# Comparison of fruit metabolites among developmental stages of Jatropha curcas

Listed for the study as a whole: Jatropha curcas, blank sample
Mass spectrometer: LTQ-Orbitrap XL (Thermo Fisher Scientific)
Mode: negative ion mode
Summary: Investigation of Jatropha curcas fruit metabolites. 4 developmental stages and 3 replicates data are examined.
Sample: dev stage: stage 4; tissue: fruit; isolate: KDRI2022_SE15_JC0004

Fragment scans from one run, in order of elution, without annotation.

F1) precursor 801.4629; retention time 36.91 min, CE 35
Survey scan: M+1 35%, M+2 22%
721.3067 / 100, 764.2883 / 2, 765.0773 / 18

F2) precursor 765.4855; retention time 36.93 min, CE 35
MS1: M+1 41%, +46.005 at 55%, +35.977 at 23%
721.3622 / 100

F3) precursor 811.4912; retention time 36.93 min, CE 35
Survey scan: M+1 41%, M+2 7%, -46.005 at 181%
404.9005 / 28, 590.3526 / 28, 753.0964 / 31, 771.1218 / 52
791.1815 / 100

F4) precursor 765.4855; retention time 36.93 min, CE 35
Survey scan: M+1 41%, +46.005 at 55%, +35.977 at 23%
721.5463 / 72, 722.3260 / 100

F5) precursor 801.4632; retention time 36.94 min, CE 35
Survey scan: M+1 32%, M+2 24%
721.4081 / 100, 764.1669 / 2, 765.0367 / 16

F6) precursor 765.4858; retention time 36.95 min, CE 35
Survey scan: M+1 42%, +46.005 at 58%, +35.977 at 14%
721.3304 / 100

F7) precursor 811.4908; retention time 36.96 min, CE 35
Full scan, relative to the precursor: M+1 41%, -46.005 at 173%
779.0222 / 100

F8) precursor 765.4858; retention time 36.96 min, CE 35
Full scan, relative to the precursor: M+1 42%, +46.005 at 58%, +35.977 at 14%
721.3447 / 100, 722.3470 / 97

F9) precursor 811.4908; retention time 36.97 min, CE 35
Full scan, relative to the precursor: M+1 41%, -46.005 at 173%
478.5715 / 91, 516.4946 / 40, 593.3307 / 100, 776.2036 / 17

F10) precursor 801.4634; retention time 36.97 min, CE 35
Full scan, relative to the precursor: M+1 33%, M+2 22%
721.3597 / 100, 765.0248 / 15

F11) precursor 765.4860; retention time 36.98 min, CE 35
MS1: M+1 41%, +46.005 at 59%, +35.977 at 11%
721.3502 / 100

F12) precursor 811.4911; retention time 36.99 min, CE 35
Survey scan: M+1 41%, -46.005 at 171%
534.6934 / 46, 589.8721 / 45, 753.0571 / 100, 793.0665 / 67

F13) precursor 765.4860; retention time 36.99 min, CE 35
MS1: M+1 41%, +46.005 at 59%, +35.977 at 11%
721.4813 / 60, 722.3785 / 100

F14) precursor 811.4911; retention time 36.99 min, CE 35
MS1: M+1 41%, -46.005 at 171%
791.7194 / 100

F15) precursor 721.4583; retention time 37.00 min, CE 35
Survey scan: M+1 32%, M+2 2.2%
342.3349 / 9, 356.3215 / 12, 396.3245 / 10, 398.2961 / 7
438.3791 / 28, 452.3401 / 11, 494.3264 / 9, 495.2870 / 57
509.3110 / 23, 512.2980 / 100, 526.3083 / 56, 550.6464 / 7
551.3775 / 33, 565.3156 / 15, 568.4098 / 69, 580.3289 / 5
582.3802 / 23, 608.4265 / 5, 624.3517 / 7, 664.4377 / 10
677.2985 / 7, 703.3297 / 61

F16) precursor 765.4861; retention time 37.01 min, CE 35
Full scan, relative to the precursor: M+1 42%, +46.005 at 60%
721.3526 / 100

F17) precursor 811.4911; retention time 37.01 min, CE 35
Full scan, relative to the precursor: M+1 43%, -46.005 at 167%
608.1747 / 100

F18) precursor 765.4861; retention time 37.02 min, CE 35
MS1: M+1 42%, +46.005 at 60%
721.4965 / 74, 722.3488 / 100

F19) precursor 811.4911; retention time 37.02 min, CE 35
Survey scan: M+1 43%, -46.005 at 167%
728.1277 / 26, 776.2547 / 100

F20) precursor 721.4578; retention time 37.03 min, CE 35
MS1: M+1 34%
342.2657 / 10, 356.2289 / 17, 396.3351 / 10, 398.3984 / 7
438.3063 / 25, 452.3510 / 12, 494.4894 / 14, 495.3336 / 52
509.4258 / 21, 512.2655 / 100, 526.2957 / 58, 537.3997 / 4
551.3416 / 41, 565.4412 / 15, 568.3292 / 74, 580.3134 / 6
582.3791 / 25, 608.4765 / 5, 624.4523 / 9, 664.4402 / 9
677.3575 / 7, 703.3954 / 60

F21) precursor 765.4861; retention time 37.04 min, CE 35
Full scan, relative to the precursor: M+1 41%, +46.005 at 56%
721.3191 / 100

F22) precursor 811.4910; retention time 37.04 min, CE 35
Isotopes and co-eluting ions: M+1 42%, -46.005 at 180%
405.1134 / 60, 406.4404 / 100

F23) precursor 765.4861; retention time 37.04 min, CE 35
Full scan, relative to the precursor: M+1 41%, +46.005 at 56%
721.5740 / 96, 722.2952 / 100

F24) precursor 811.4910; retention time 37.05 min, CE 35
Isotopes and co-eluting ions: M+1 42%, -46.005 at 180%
591.4238 / 100, 792.7266 / 100

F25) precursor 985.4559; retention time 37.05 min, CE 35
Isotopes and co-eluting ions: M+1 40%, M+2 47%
721.2554 / 65, 721.8845 / 40, 765.4948 / 65, 833.4462 / 89
866.6051 / 100

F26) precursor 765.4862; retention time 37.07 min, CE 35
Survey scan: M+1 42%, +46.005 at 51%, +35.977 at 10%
721.4124 / 100

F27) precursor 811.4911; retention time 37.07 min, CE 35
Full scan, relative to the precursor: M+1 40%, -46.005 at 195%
387.9639 / 86, 404.8550 / 76, 591.0323 / 67, 775.3718 / 100

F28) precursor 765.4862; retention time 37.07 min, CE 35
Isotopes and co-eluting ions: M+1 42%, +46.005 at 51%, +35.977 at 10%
721.5764 / 100, 722.2855 / 88

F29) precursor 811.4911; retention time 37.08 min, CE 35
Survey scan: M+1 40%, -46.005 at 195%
593.1197 / 100, 633.2532 / 26, 712.3398 / 21, 754.3881 / 25
792.3415 / 18

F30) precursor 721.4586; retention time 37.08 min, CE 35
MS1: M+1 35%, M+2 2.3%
342.3352 / 9, 356.3879 / 15, 396.2761 / 11, 398.3754 / 5
412.3063 / 6, 438.3527 / 27, 452.3769 / 14, 494.2867 / 13
495.3603 / 65, 509.3486 / 27, 512.2698 / 100, 526.3374 / 62
551.4217 / 41, 565.3137 / 18, 568.3795 / 84, 580.4514 / 7
582.3716 / 27, 608.3225 / 5, 624.4836 / 10, 664.3532 / 8
675.0547 / 5, 703.3361 / 65
